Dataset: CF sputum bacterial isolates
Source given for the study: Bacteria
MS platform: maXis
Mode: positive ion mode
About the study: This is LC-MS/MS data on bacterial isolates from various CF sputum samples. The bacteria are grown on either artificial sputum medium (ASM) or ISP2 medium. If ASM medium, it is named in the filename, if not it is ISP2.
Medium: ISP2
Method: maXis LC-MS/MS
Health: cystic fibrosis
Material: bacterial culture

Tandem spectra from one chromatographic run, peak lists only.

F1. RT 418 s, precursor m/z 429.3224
BEGIN PEAKS
- 135.072;55
- 160.063;55
- 168.046;66
- 190.124;63
- 194.115;63
- 212.032;55
- 215.024;59
- 236.956;57
- 270.268;65
- 311.289;58
- 312.924;55
- 328.284;70
- 331.217;100
- 341.309;57
- 363.135;56
- 405.155;58
- 421.055;69
- 422.669;57
END PEAKS

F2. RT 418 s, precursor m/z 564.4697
BEGIN PEAKS
- 139.011;29
- 197.070;26
- 226.945;29
- 265.150;24
- 270.268;48
- 271.277;72
- 276.977;28
- 278.134;23
- 295.185;27
- 321.207;32
- 322.198;26
- 337.204;26
- 361.226;25
- 379.164;100
- 393.180;26
- 443.297;25
- 480.132;25
- 562.362;26
END PEAKS

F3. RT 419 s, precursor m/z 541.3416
BEGIN PEAKS
- 122.064;34
- 127.078;39
- 211.127;100
- 219.201;36
- 225.139;50
- 249.145;36
- 273.127;40
- 280.172;34
- 309.187;43
- 331.322;34
- 343.949;36
- 357.182;88
- 371.193;33
- 378.780;35
- 379.210;51
- 394.838;34
- 395.273;81
- 470.110;40
END PEAKS

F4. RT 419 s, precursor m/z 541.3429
BEGIN PEAKS
- 169.038;36
- 173.071;41
- 211.123;58
- 225.069;41
- 225.140;100
- 239.055;37
- 270.275;84
- 271.269;41
- 340.185;38
- 360.742;40
- 371.196;50
- 395.276;78
- 396.275;91
- 409.178;42
- 463.332;43
- 481.367;42
- 499.830;38
- 500.796;36
END PEAKS

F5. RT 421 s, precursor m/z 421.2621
BEGIN PEAKS
- 125.054;100
- 137.129;48
- 146.973;31
- 153.053;42
- 156.997;35
- 158.952;31
- 163.070;34
- 208.088;44
- 216.980;51
- 268.941;31
- 283.137;46
- 305.101;35
- 309.131;33
- 310.126;33
- 321.253;31
- 359.207;35
- 395.204;39
- 419.163;46
END PEAKS

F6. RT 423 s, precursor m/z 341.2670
BEGIN PEAKS
- 115.948;43
- 160.067;53
- 162.049;72
- 166.126;51
- 169.088;43
- 173.997;60
- 175.059;52
- 181.054;57
- 186.915;48
- 251.075;54
- 269.232;53
- 279.091;51
- 281.183;44
- 288.124;48
- 288.729;43
- 321.207;44
- 325.712;54
- 326.213;100
END PEAKS

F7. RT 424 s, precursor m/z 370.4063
BEGIN PEAKS
- 107.075;11
- 112.993;13
- 141.062;12
- 149.092;14
- 174.049;13
- 198.214;11
- 200.067;13
- 207.139;14
- 228.122;12
- 230.246;13
- 244.149;11
- 269.078;11
- 274.185;14
- 311.185;11
- 350.221;12
- 368.383;13
- 368.422;31
- 370.402;100
END PEAKS

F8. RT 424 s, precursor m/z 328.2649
BEGIN PEAKS
- 97.063;20
- 119.077;22
- 131.001;19
- 149.075;24
- 168.860;25
- 184.086;24
- 186.915;23
- 198.085;19
- 229.103;21
- 233.925;23
- 252.081;23
- 271.204;21
- 276.892;23
- 309.173;19
- 313.220;20
- 326.245;25
- 326.375;26
- 328.260;100
END PEAKS

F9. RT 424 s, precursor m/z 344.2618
BEGIN PEAKS
- 153.943;68
- 162.050;86
- 172.069;82
- 173.080;61
- 174.053;67
- 183.070;81
- 184.070;76
- 186.088;60
- 188.065;54
- 200.098;56
- 249.061;54
- 255.228;64
- 257.062;62
- 290.917;60
- 326.246;75
- 331.218;71
- 334.252;62
- 342.237;100
END PEAKS

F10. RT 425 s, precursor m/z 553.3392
BEGIN PEAKS
- 169.038;14
- 171.130;12
- 183.091;13
- 259.084;13
- 264.263;13
- 266.136;13
- 283.141;13
- 309.195;13
- 316.865;13
- 323.164;14
- 339.210;13
- 345.272;14
- 357.188;30
- 358.176;14
- 407.272;46
- 409.293;23
- 440.805;13
- 553.338;100
END PEAKS

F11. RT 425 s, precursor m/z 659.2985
BEGIN PEAKS
- 137.052;27
- 223.087;30
- 258.148;29
- 260.165;31
- 312.140;25
- 335.215;100
- 335.253;35
- 349.177;42
- 350.181;26
- 353.113;28
- 374.232;48
- 375.300;26
- 400.381;27
- 454.201;28
- 459.265;26
- 510.186;26
- 561.245;31
- 657.460;34
END PEAKS

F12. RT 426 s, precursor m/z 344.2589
BEGIN PEAKS
- 119.077;53
- 130.995;54
- 144.045;52
- 159.061;44
- 161.087;60
- 162.048;53
- 172.071;67
- 174.047;56
- 188.069;51
- 204.055;65
- 205.105;58
- 234.857;45
- 246.149;47
- 309.142;53
- 323.222;52
- 326.204;57
- 327.193;53
- 342.247;100
END PEAKS

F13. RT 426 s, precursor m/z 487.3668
BEGIN PEAKS
- 105.062;72
- 107.044;69
- 167.099;63
- 174.060;80
- 179.065;68
- 210.977;89
- 215.018;70
- 220.101;100
- 256.259;72
- 314.204;65
- 321.807;69
- 348.964;69
- 374.198;68
- 376.071;77
- 377.075;66
- 428.840;93
- 471.087;69
- 484.801;82
END PEAKS

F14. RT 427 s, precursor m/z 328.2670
BEGIN PEAKS
- 102.005;47
- 109.098;57
- 119.079;100
- 127.033;51
- 127.118;57
- 135.112;76
- 136.066;53
- 165.117;51
- 166.046;45
- 172.071;45
- 175.059;50
- 188.991;51
- 203.079;44
- 286.701;44
- 298.132;54
- 326.010;49
- 326.247;56
- 326.372;80
END PEAKS

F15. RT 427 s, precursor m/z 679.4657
BEGIN PEAKS
- 146.090;29
- 213.929;28
- 267.107;25
- 268.120;22
- 277.147;30
- 349.172;29
- 353.258;100
- 396.113;27
- 396.196;26
- 399.207;22
- 421.260;27
- 422.241;22
- 459.521;31
- 469.236;25
- 564.143;26
- 602.200;22
- 615.188;25
- 637.299;22
END PEAKS

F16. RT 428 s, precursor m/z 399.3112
BEGIN PEAKS
- 107.077;16
- 121.092;16
- 122.103;23
- 135.082;19
- 153.046;23
- 172.060;17
- 172.951;19
- 196.113;17
- 225.046;21
- 236.234;19
- 284.143;23
- 287.122;18
- 312.066;19
- 338.350;16
- 341.232;21
- 362.063;22
- 365.170;18
- 399.307;100
END PEAKS

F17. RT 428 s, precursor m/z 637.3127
BEGIN PEAKS
- 153.090;35
- 268.234;32
- 290.212;28
- 304.257;27
- 321.047;35
- 325.238;29
- 331.102;29
- 353.265;32
- 393.085;30
- 415.283;37
- 443.063;31
- 479.122;28
- 495.389;30
- 525.176;44
- 581.242;100
- 582.238;43
- 610.690;35
- 615.326;34
END PEAKS

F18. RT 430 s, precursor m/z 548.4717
BEGIN PEAKS
- 100.056;37
- 148.071;37
- 153.125;63
- 161.132;44
- 161.891;42
- 163.144;35
- 194.038;41
- 195.000;65
- 260.169;39
- 270.273;100
- 271.284;33
- 289.186;33
- 292.154;35
- 367.295;41
- 378.224;44
- 389.237;39
- 435.163;35
- 447.295;38
END PEAKS

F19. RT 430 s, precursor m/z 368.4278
BEGIN PEAKS
- 50.039;54
- 109.085;52
- 110.062;63
- 133.096;59
- 136.106;100
- 148.107;76
- 158.988;63
- 167.027;52
- 179.094;59
- 181.777;53
- 231.085;57
- 232.895;59
- 256.300;56
- 265.154;57
- 277.091;52
- 285.005;58
- 295.096;78
- 329.172;69
END PEAKS

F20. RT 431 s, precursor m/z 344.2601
BEGIN PEAKS
- 72.881;12
- 144.034;12
- 158.056;10
- 159.062;55
- 162.048;11
- 163.055;10
- 167.908;12
- 172.077;14
- 175.060;18
- 186.087;10
- 200.099;10
- 232.974;12
- 239.925;11
- 285.164;11
- 326.247;20
- 342.243;20
- 342.366;12
- 344.255;100
END PEAKS

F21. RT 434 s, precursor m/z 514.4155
BEGIN PEAKS
- 209.036;34
- 229.091;37
- 230.137;61
- 241.060;41
- 241.873;34
- 251.920;39
- 260.175;35
- 286.201;64
- 289.968;36
- 328.213;42
- 342.264;72
- 343.265;100
- 373.149;40
- 382.235;45
- 398.325;68
- 402.287;44
- 412.926;41
- 457.331;37
END PEAKS

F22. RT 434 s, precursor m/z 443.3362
BEGIN PEAKS
- 107.040;22
- 134.971;26
- 157.087;25
- 171.130;21
- 173.046;22
- 184.004;21
- 187.002;23
- 205.020;22
- 211.156;24
- 226.140;22
- 243.907;24
- 257.049;21
- 264.263;26
- 313.203;24
- 338.332;21
- 378.336;23
- 380.389;21
- 443.334;100
END PEAKS

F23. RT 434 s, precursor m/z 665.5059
BEGIN PEAKS
- 95.037;17
- 168.070;16
- 191.122;13
- 204.081;17
- 303.203;13
- 326.262;13
- 330.247;15
- 333.275;13
- 335.214;100
- 336.212;39
- 336.289;16
- 338.225;13
- 352.206;13
- 385.236;13
- 414.335;14
- 417.841;17
- 603.377;14
- 653.294;17
END PEAKS

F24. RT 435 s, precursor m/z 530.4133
BEGIN PEAKS
- 83.912;20
- 97.032;20
- 133.059;19
- 161.059;19
- 163.151;20
- 170.054;19
- 183.115;23
- 200.096;19
- 208.068;20
- 219.081;21
- 222.214;21
- 228.227;100
- 229.233;21
- 246.246;22
- 271.178;19
- 274.059;21
- 312.949;20
- 323.182;20
END PEAKS

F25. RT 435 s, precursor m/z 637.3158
BEGIN PEAKS
- 197.012;30
- 216.017;32
- 221.130;25
- 284.294;25
- 302.089;25
- 302.199;39
- 308.188;27
- 311.255;25
- 313.277;28
- 353.265;49
- 379.180;28
- 398.266;42
- 526.188;44
- 578.322;25
- 581.240;100
- 582.239;69
- 617.158;26
- 635.372;42
END PEAKS

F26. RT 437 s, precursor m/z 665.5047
BEGIN PEAKS
- 177.972;29
- 261.312;24
- 296.201;26
- 311.240;38
- 317.889;22
- 335.216;100
- 335.301;25
- 336.215;60
- 337.226;42
- 367.287;26
- 376.241;26
- 381.294;41
- 401.145;25
- 403.184;28
- 549.257;23
- 566.034;23
- 572.847;23
- 658.373;28
END PEAKS

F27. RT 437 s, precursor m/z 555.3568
BEGIN PEAKS
- 205.085;35
- 223.088;53
- 233.116;39
- 234.083;41
- 256.256;100
- 256.284;37
- 285.294;48
- 304.253;39
- 316.107;34
- 343.094;34
- 357.183;42
- 409.287;31
- 430.225;32
- 438.852;32
- 464.940;36
- 529.361;52
- 552.414;32
- 553.252;74
END PEAKS

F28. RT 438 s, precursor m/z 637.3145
BEGIN PEAKS
- 123.955;26
- 203.062;23
- 209.048;23
- 216.137;26
- 298.929;21
- 302.199;23
- 304.216;23
- 307.249;25
- 308.153;21
- 336.924;22
- 369.235;26
- 375.153;22
- 452.312;25
- 525.174;30
- 555.017;24
- 560.091;22
- 581.239;100
- 635.393;23
END PEAKS

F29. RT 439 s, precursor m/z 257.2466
BEGIN PEAKS
- 100.935;4
- 109.094;4
- 112.917;5
- 116.100;4
- 126.977;4
- 130.058;7
- 146.056;5
- 147.062;15
- 159.071;4
- 161.041;4
- 174.051;8
- 175.012;4
- 175.057;100
- 176.066;5
- 177.100;4
- 186.051;13
- 188.066;9
- 189.074;6
END PEAKS

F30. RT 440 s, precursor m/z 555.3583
BEGIN PEAKS
- 211.127;50
- 229.082;36
- 239.154;36
- 245.099;35
- 256.258;34
- 270.265;36
- 288.175;41
- 308.150;38
- 309.149;35
- 318.152;35
- 325.171;37
- 353.136;35
- 381.151;38
- 386.385;36
- 409.291;58
- 417.813;47
- 426.820;43
- 553.254;100
END PEAKS

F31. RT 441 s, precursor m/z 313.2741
BEGIN PEAKS
- 99.035;43
- 105.024;24
- 127.029;63
- 136.110;26
- 139.058;23
- 146.052;24
- 149.079;23
- 174.048;51
- 175.057;100
- 176.062;26
- 188.064;75
- 189.071;23
- 209.079;40
- 238.073;25
- 240.100;21
- 265.128;22
- 269.114;25
- 295.189;24
END PEAKS

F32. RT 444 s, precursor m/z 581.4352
BEGIN PEAKS
- 200.871;20
- 277.101;27
- 288.182;21
- 291.148;19
- 293.160;36
- 302.206;100
- 303.212;37
- 335.219;20
- 350.040;26
- 368.151;20
- 379.171;22
- 380.204;20
- 430.883;20
- 515.021;22
- 538.310;26
- 579.304;21
- 579.348;28
- 579.551;20
END PEAKS

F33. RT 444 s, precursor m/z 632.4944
BEGIN PEAKS
- 178.134;22
- 189.150;22
- 258.893;21
- 263.001;22
- 271.104;23
- 281.060;25
- 289.132;20
- 298.304;21
- 302.205;100
- 317.319;22
- 333.221;21
- 335.218;21
- 340.906;22
- 353.270;33
- 426.825;22
- 441.290;24
- 478.161;22
- 581.251;45
END PEAKS

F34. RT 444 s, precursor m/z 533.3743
BEGIN PEAKS
- 97.054;20
- 112.077;19
- 115.046;19
- 129.080;22
- 139.110;23
- 139.138;24
- 153.122;100
- 157.157;22
- 163.142;40
- 171.132;71
- 181.153;35
- 199.163;37
- 236.149;27
- 338.350;24
- 382.675;22
- 422.225;21
- 496.271;20
- 531.389;22
END PEAKS

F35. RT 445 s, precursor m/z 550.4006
BEGIN PEAKS
- 115.067;37
- 129.087;46
- 150.007;43
- 153.122;100
- 158.121;37
- 163.148;44
- 171.140;66
- 181.154;45
- 185.076;42
- 225.074;47
- 228.227;41
- 266.130;38
- 268.165;39
- 299.263;40
- 306.140;47
- 332.150;48
- 377.204;40
- 378.232;38
END PEAKS

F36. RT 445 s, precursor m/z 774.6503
BEGIN PEAKS
- 101.009;11
- 133.080;12
- 135.047;13
- 182.083;10
- 184.069;100
- 243.947;14
- 339.306;11
- 340.281;10
- 402.222;11
- 415.241;10
- 415.280;12
- 431.275;12
- 434.275;11
- 437.286;13
- 446.288;11
- 447.291;10
- 459.346;11
- 738.428;10
END PEAKS

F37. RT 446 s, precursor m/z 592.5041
BEGIN PEAKS
- 151.105;55
- 181.129;50
- 245.120;47
- 261.103;53
- 305.132;59
- 306.246;47
- 335.050;48
- 335.211;78
- 355.202;55
- 384.139;68
- 391.163;65
- 426.309;49
- 427.297;52
- 530.353;79
- 536.420;100
- 574.492;50
- 589.321;48
- 589.390;66
END PEAKS

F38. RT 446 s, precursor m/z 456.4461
BEGIN PEAKS
- 147.082;19
- 147.109;20
- 179.107;22
- 181.048;19
- 200.196;100
- 201.201;36
- 236.158;20
- 256.261;32
- 260.249;21
- 283.260;71
- 284.268;36
- 293.169;29
- 313.201;22
- 314.221;28
- 321.204;20
- 397.163;19
- 424.185;19
- 456.440;36
END PEAKS

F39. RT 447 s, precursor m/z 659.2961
BEGIN PEAKS
- 151.144;30
- 189.139;24
- 204.084;28
- 267.120;48
- 267.153;30
- 310.133;25
- 323.197;32
- 328.231;33
- 349.236;33
- 355.720;26
- 364.411;32
- 370.310;30
- 405.938;31
- 421.244;28
- 434.193;25
- 582.253;25
- 600.249;51
- 659.286;100
END PEAKS

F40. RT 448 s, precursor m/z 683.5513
BEGIN PEAKS
- 224.066;15
- 273.036;18
- 286.169;15
- 292.222;17
- 322.232;15
- 343.202;14
- 353.170;22
- 353.261;100
- 354.173;27
- 362.132;15
- 371.268;14
- 393.220;14
- 461.276;16
- 565.700;18
- 579.022;14
- 615.806;15
- 680.441;22
- 681.449;21
END PEAKS

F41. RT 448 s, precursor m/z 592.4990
BEGIN PEAKS
- 102.060;32
- 183.065;37
- 244.153;38
- 253.923;35
- 268.153;32
- 299.300;35
- 309.209;33
- 321.189;35
- 333.271;32
- 335.220;53
- 336.213;41
- 376.724;39
- 406.295;33
- 417.317;34
- 426.321;38
- 569.373;41
- 590.364;64
- 592.497;100
END PEAKS

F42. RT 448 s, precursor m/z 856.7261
BEGIN PEAKS
- 85.873;8
- 184.068;100
- 265.293;9
- 270.923;8
- 288.283;7
- 297.024;10
- 379.917;10
- 393.212;8
- 418.179;8
- 457.306;10
- 463.394;7
- 503.866;8
- 516.321;9
- 585.402;8
- 654.017;7
- 853.714;12
- 854.692;9
- 856.714;8
END PEAKS

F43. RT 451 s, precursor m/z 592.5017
BEGIN PEAKS
- 177.084;62
- 237.119;58
- 263.126;46
- 292.164;47
- 298.305;91
- 299.307;100
- 335.217;91
- 377.195;46
- 383.749;50
- 427.311;46
- 427.819;47
- 462.331;49
- 520.061;53
- 530.343;84
- 557.349;49
- 578.552;49
- 589.335;63
- 590.370;70
END PEAKS

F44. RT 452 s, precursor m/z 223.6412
BEGIN PEAKS
- 100.983;49
- 108.082;46
- 112.987;46
- 130.991;53
- 133.004;52
- 137.955;46
- 142.975;42
- 149.003;100
- 158.923;61
- 167.018;65
- 168.044;57
- 169.096;64
- 177.951;54
- 179.054;49
- 180.139;40
- 185.002;46
- 196.091;42
- 219.008;49
END PEAKS

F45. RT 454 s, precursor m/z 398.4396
BEGIN PEAKS
- 97.094;64
- 161.029;74
- 166.085;60
- 184.070;60
- 194.792;63
- 205.154;76
- 212.229;100
- 227.090;69
- 228.116;74
- 229.950;60
- 230.242;74
- 277.051;65
- 301.197;72
- 311.289;67
- 345.243;69
- 357.230;65
- 359.238;94
- 380.410;70
END PEAKS

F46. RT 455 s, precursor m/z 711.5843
BEGIN PEAKS
- 137.057;14
- 229.076;13
- 337.289;14
- 353.268;89
- 354.268;25
- 356.261;16
- 357.144;17
- 381.295;100
- 381.350;18
- 382.301;26
- 383.302;26
- 407.206;17
- 434.823;17
- 455.292;15
- 518.974;15
- 545.488;17
- 645.228;15
- 708.246;17
END PEAKS

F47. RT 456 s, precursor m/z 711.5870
BEGIN PEAKS
- 204.129;14
- 313.326;12
- 334.179;15
- 336.252;14
- 353.264;100
- 354.265;35
- 355.268;12
- 381.295;77
- 382.300;49
- 397.246;12
- 403.248;12
- 428.317;12
- 431.427;15
- 443.260;12
- 453.264;13
- 455.304;12
- 491.089;15
- 578.102;13
END PEAKS

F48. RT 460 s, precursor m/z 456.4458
BEGIN PEAKS
- 84.912;9
- 89.064;9
- 95.076;10
- 109.882;9
- 172.159;9
- 173.952;9
- 174.167;9
- 200.196;82
- 201.198;14
- 218.209;10
- 227.041;11
- 239.053;10
- 256.257;9
- 283.188;9
- 283.258;100
- 284.260;22
- 295.068;10
- 331.160;8
END PEAKS

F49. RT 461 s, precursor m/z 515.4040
BEGIN PEAKS
- 157.079;36
- 205.131;36
- 213.081;40
- 229.060;35
- 253.067;38
- 299.259;43
- 314.267;37
- 348.191;45
- 350.251;55
- 350.750;100
- 350.787;47
- 351.258;37
- 351.757;37
- 355.311;40
- 359.259;40
- 360.267;37
- 385.931;34
- 504.257;35
END PEAKS

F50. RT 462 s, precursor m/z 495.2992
BEGIN PEAKS
- 139.068;41
- 167.066;84
- 168.072;27
- 183.060;37
- 185.073;40
- 191.837;24
- 227.086;24
- 254.128;25
- 288.921;25
- 320.129;36
- 323.131;25
- 325.988;25
- 378.037;40
- 381.144;37
- 433.257;29
- 435.266;37
- 493.282;49
- 495.292;100
END PEAKS

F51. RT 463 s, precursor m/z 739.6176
BEGIN PEAKS
- 145.114;9
- 155.080;8
- 275.044;7
- 320.198;7
- 332.947;7
- 340.222;7
- 345.308;8
- 362.150;7
- 375.985;7
- 380.466;7
- 381.208;8
- 381.294;100
- 382.296;21
- 383.307;8
- 398.114;8
- 418.304;8
- 430.295;10
- 539.139;8
END PEAKS

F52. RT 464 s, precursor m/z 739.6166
BEGIN PEAKS
- 115.067;9
- 116.100;8
- 197.073;8
- 201.143;9
- 246.068;10
- 267.084;8
- 341.228;8
- 378.789;9
- 381.295;100
- 382.297;40
- 413.267;9
- 418.857;8
- 421.259;13
- 437.160;8
- 457.173;8
- 536.951;8
- 576.461;8
- 660.364;10
END PEAKS

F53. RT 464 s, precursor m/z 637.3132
BEGIN PEAKS
- 220.166;15
- 283.944;17
- 317.181;15
- 325.270;14
- 335.192;14
- 337.029;15
- 353.264;22
- 354.258;27
- 393.081;24
- 424.278;14
- 525.177;34
- 574.233;15
- 575.345;16
- 581.238;100
- 582.241;22
- 582.314;16
- 634.587;15
- 637.304;54
END PEAKS

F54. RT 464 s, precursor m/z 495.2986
BEGIN PEAKS
- 139.072;94
- 185.074;78
- 207.176;65
- 248.122;78
- 269.086;70
- 281.145;79
- 291.935;68
- 307.105;70
- 313.942;73
- 320.127;70
- 322.136;64
- 323.135;100
- 335.224;68
- 363.165;65
- 381.150;66
- 437.169;73
- 463.336;66
- 493.276;90
END PEAKS

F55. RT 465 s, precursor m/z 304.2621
BEGIN PEAKS
- 95.078;32
- 109.021;29
- 112.985;25
- 113.050;24
- 114.055;40
- 119.878;26
- 137.050;25
- 139.925;25
- 153.009;28
- 175.057;100
- 192.069;26
- 203.087;32
- 204.061;25
- 230.112;27
- 235.127;31
- 241.016;25
- 284.284;30
- 286.172;29
END PEAKS

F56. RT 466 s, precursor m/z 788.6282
BEGIN PEAKS
- 179.107;6
- 184.068;100
- 185.069;12
- 203.135;7
- 226.942;6
- 287.216;6
- 352.283;6
- 375.249;6
- 381.282;6
- 415.270;12
- 431.295;7
- 448.372;8
- 461.279;7
- 484.349;6
- 605.551;9
- 606.554;8
- 606.626;6
- 613.983;6
END PEAKS

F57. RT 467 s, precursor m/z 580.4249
BEGIN PEAKS
- 232.121;17
- 262.136;18
- 283.174;18
- 291.151;18
- 303.199;23
- 306.200;17
- 325.209;21
- 326.204;20
- 353.199;18
- 397.253;17
- 419.970;17
- 423.324;24
- 440.299;21
- 465.245;26
- 473.339;20
- 518.927;18
- 562.815;17
- 580.418;100
END PEAKS

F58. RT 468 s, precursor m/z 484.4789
BEGIN PEAKS
- 102.082;44
- 151.105;41
- 152.075;40
- 189.056;54
- 205.111;40
- 212.235;55
- 228.170;38
- 228.226;100
- 239.100;42
- 241.214;90
- 244.927;39
- 257.262;38
- 270.284;41
- 283.258;94
- 284.265;70
- 311.293;56
- 312.319;40
- 359.247;40
END PEAKS

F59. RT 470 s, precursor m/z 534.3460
BEGIN PEAKS
- 119.079;85
- 120.078;77
- 133.059;100
- 153.049;80
- 158.955;75
- 183.212;92
- 269.134;75
- 276.151;85
- 286.138;87
- 340.839;87
- 341.298;75
- 395.270;80
- 413.759;75
- 436.301;87
- 439.306;100
- 497.286;75
- 505.232;75
- 518.941;93
END PEAKS

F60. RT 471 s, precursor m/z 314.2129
BEGIN PEAKS
- 99.036;23
- 127.029;51
- 146.056;27
- 149.014;26
- 160.033;21
- 160.948;26
- 174.051;48
- 175.059;100
- 176.028;31
- 176.066;21
- 182.986;23
- 188.064;48
- 189.070;61
- 200.062;63
- 230.121;26
- 235.938;21
- 264.050;23
- 295.188;25
END PEAKS

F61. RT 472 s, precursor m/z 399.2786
BEGIN PEAKS
- 94.064;8
- 97.059;6
- 112.018;8
- 123.073;6
- 125.054;7
- 126.055;8
- 135.019;7
- 153.049;100
- 154.053;16
- 171.055;12
- 184.073;9
- 227.122;12
- 311.297;7
- 355.198;8
- 359.237;6
- 380.187;7
- 397.230;7
- 397.289;6
END PEAKS

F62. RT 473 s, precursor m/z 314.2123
BEGIN PEAKS
- 57.057;16
- 65.892;22
- 91.081;16
- 98.972;20
- 99.036;71
- 127.033;67
- 128.031;17
- 130.056;17
- 174.050;41
- 175.056;100
- 176.061;16
- 185.872;16
- 188.062;18
- 189.074;32
- 202.082;19
- 225.043;18
- 269.075;17
- 312.231;18
END PEAKS

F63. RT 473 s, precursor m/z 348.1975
BEGIN PEAKS
- 96.074;12
- 154.017;13
- 211.931;17
- 218.055;13
- 219.169;100
- 220.171;47
- 228.113;13
- 236.109;12
- 253.093;18
- 321.140;13
- 331.210;14
- 335.148;24
- 335.381;12
- 336.154;12
- 337.149;14
- 338.163;14
- 340.146;13
- 346.321;15
END PEAKS

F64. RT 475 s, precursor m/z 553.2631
BEGIN PEAKS
- 107.974;11
- 120.085;11
- 184.067;12
- 226.943;11
- 248.125;10
- 276.128;13
- 279.119;11
- 332.211;10
- 335.213;10
- 341.207;12
- 376.017;10
- 381.289;10
- 413.432;10
- 419.180;11
- 420.197;12
- 471.717;10
- 550.336;11
- 553.256;100
END PEAKS

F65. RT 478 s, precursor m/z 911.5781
BEGIN PEAKS
- 152.161;7
- 157.104;12
- 186.999;8
- 210.947;8
- 275.176;8
- 283.013;7
- 356.061;7
- 374.906;8
- 492.240;8
- 516.325;12
- 517.347;8
- 518.220;7
- 553.254;100
- 554.261;30
- 555.265;18
- 556.251;8
- 589.934;8
- 733.019;9
END PEAKS

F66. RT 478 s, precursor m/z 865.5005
BEGIN PEAKS
- 184.068;13
- 196.069;8
- 263.097;7
- 381.150;6
- 381.293;6
- 385.122;7
- 423.262;7
- 544.924;7
- 553.252;100
- 554.254;50
- 555.266;11
- 556.282;9
- 592.570;7
- 605.900;7
- 606.573;7
- 637.291;8
- 656.377;8
- 862.665;7
END PEAKS

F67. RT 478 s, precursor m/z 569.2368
BEGIN PEAKS
- 116.147;25
- 131.079;21
- 182.800;20
- 205.085;24
- 261.161;21
- 277.174;100
- 278.178;34
- 281.154;20
- 281.205;25
- 300.168;21
- 313.177;27
- 327.159;58
- 329.088;19
- 329.169;52
- 398.325;22
- 429.293;22
- 511.273;21
- 553.339;21
END PEAKS

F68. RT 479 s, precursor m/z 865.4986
BEGIN PEAKS
- 224.966;10
- 283.020;10
- 341.291;10
- 367.795;10
- 383.313;13
- 421.256;12
- 430.139;10
- 474.266;11
- 504.335;11
- 553.253;100
- 554.257;19
- 555.261;19
- 568.366;11
- 591.196;12
- 605.543;25
- 606.566;17
- 625.415;12
- 798.623;11
END PEAKS

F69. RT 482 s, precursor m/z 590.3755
BEGIN PEAKS
- 104.100;42
- 203.084;47
- 223.091;46
- 234.143;48
- 237.000;49
- 262.138;67
- 280.152;80
- 298.149;48
- 298.305;58
- 426.320;49
- 438.869;55
- 478.242;61
- 504.388;46
- 528.327;46
- 530.350;100
- 531.348;63
- 533.248;44
- 588.351;46
END PEAKS

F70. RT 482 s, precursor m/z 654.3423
BEGIN PEAKS
- 119.041;17
- 190.026;11
- 213.155;11
- 215.144;12
- 245.130;11
- 247.143;12
- 255.158;11
- 259.168;11
- 292.155;12
- 297.089;16
- 305.978;11
- 371.417;18
- 448.263;13
- 525.169;12
- 581.238;82
- 582.248;50
- 637.305;100
- 638.311;20
END PEAKS

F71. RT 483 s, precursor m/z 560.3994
BEGIN PEAKS
- 133.080;52
- 151.066;28
- 179.067;30
- 197.073;44
- 223.060;29
- 232.795;28
- 256.265;29
- 274.187;34
- 289.196;27
- 381.174;28
- 381.294;41
- 388.241;41
- 392.206;28
- 407.198;27
- 448.253;29
- 501.370;76
- 558.372;100
- 558.432;55
END PEAKS

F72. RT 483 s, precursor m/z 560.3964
BEGIN PEAKS
- 144.069;36
- 152.075;31
- 193.005;29
- 197.078;72
- 207.056;28
- 208.151;41
- 234.107;30
- 249.158;34
- 255.136;27
- 256.257;55
- 257.260;50
- 391.206;49
- 399.235;36
- 428.239;29
- 448.256;43
- 451.229;34
- 558.373;84
- 560.394;100
END PEAKS

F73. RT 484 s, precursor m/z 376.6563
BEGIN PEAKS
- 109.100;26
- 123.110;20
- 147.111;100
- 147.142;29
- 148.109;22
- 151.141;21
- 161.130;48
- 189.158;22
- 215.115;24
- 230.995;22
- 245.148;22
- 271.037;21
- 341.301;36
- 356.139;32
- 357.257;21
- 359.237;23
- 363.276;21
- 365.134;21
END PEAKS

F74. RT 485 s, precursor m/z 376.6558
BEGIN PEAKS
- 119.839;37
- 130.995;44
- 147.110;100
- 148.119;39
- 169.163;36
- 207.048;37
- 210.119;39
- 231.282;36
- 263.159;37
- 267.261;64
- 268.994;38
- 299.047;37
- 341.302;63
- 342.313;73
- 356.265;56
- 361.318;38
- 374.141;53
- 374.210;40
END PEAKS
